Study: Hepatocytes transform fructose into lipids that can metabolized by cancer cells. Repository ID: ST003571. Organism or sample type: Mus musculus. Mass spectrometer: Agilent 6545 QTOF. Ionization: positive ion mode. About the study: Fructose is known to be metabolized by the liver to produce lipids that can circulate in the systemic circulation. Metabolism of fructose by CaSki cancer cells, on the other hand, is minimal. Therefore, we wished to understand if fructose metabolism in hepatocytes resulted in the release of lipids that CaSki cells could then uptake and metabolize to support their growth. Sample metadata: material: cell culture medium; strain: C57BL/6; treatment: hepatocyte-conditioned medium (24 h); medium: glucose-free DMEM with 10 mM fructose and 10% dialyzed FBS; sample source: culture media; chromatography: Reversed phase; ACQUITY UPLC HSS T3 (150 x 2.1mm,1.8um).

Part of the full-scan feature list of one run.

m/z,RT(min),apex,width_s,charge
663.5,21.17,3.5e2,23,-
744.5,21.20,4.9e2,23,-
864.5,21.21,2.5e2,3,-
820.6,21.23,4.9e2,6,-
728.6,21.25,6.2e2,9,-
766.5,21.25,4.0e2,6,-
440.4,21.25,3.2e2,5,-
220.9,21.27,4.0e2,10,-
820.6,21.28,5.8e2,3,-
766.6,21.30,4.9e2,5,-
698.6,21.31,4.1e2,6,-
780.7,21.31,3.8e2,3,-
719.5,21.31,3.3e2,5,-
369.4,21.32,5.5e2,11,-
701.5,21.33,6.5e2,5,-
767.7,21.34,3.8e2,4,-
782.7,21.34,3.3e2,4,-
820.6,21.36,6.5e2,6,-
663.5,21.38,2.7e2,5,-
805.5,21.42,2.5e2,5,-
820.6,21.43,4.9e2,6,-
748.5,21.43,4.2e2,26,-
936.6,21.43,3.6e2,10,-
284.3,21.43,2.7e2,2,-
642.6,21.44,3.6e2,2,-
672.4,21.49,2.8e2,8,-
220.9,21.51,3.6e2,17,-
716.4,21.54,3.5e2,4,-
284.3,21.55,3.7e2,9,-
792.6,21.57,2.5e2,3,-
936.6,21.62,3.4e2,8,-
980.6,21.63,3.0e2,6,-
672.6,21.64,4.1e2,4,-
792.6,21.67,3.8e2,4,-
663.5,21.71,3.5e2,7,-
700.4,21.73,3.2e2,4,-
440.4,21.74,3.2e2,3,-
288.9,21.75,4.2e2,32,-
892.5,21.78,4.9e2,151,-
701.5,21.78,2.7e2,3,-
868.7,21.78,3.2e2,3,-
716.4,21.79,4.5e2,17,-
766.7,21.79,3.3e2,2,-
304.3,21.82,3.7e2,18,-
220.9,21.92,3.7e2,3,-
864.5,21.93,3.0e2,5,-
716.4,21.99,3.8e2,41,-
383.3,22.00,5.8e2,9,-
661.5,22.02,3.1e2,5,-
700.4,22.02,3.0e2,3,-
440.4,22.03,3.2e2,7,-
792.6,22.04,3.2e2,3,-
369.4,22.07,5.2e2,18,-
671.6,22.08,3.6e2,3,-
788.5,22.13,3.0e2,7,-
304.3,22.13,2.8e2,3,-
659.5,22.19,6.6e2,7,1
739.7,22.20,2.8e2,3,-
738.7,22.22,5.9e2,6,-
288.9,22.27,4.5e2,7,-
980.6,22.28,2.6e2,4,-
773.6,22.31,6.1e2,4,1
284.3,22.34,3.6e2,17,-
836.6,22.34,3.3e2,2,-
744.5,22.35,3.1e2,4,-
908.6,22.36,3.6e2,9,-
774.7,22.37,3.3e2,3,-
663.5,22.37,3.0e2,5,-
792.6,22.40,3.2e2,8,-
849.5,22.40,2.7e2,4,-
678.5,22.42,3.1e2,2,-
367.3,22.43,2.8e2,3,-
757.6,22.47,4.2e2,4,-
722.5,22.48,3.1e2,3,-
983.3,22.50,4.3e2,4,-
738.7,22.50,3.4e2,4,-
663.5,22.51,2.5e2,7,-
663.6,22.52,6.2e2,7,1
755.6,22.52,3.4e2,3,-
295.2,22.53,4.8e2,5,-
1011.3,22.53,3.5e2,3,-
686.6,22.54,5.8e2,6,-
672.4,22.56,3.1e2,8,-
440.4,22.56,2.6e2,2,-
722.5,22.58,3.1e2,4,-
792.6,22.59,3.3e2,4,-
284.3,22.60,4.0e2,11,-
788.5,22.65,3.2e2,6,-
216.9,22.69,4.7e2,29,-
515.4,22.70,3.5e2,5,-
501.4,22.71,3.1e2,3,-
792.6,22.73,3.2e2,8,-
733.6,22.76,3.7e2,4,-
482.4,22.77,2.9e2,8,-
440.4,22.78,3.7e2,11,-
369.3,22.79,5.6e2,4,-
709.6,22.80,4.3e2,3,-
723.6,22.80,3.0e2,2,-
703.5,22.80,2.9e2,2,-
297.2,22.80,5.1e2,5,-
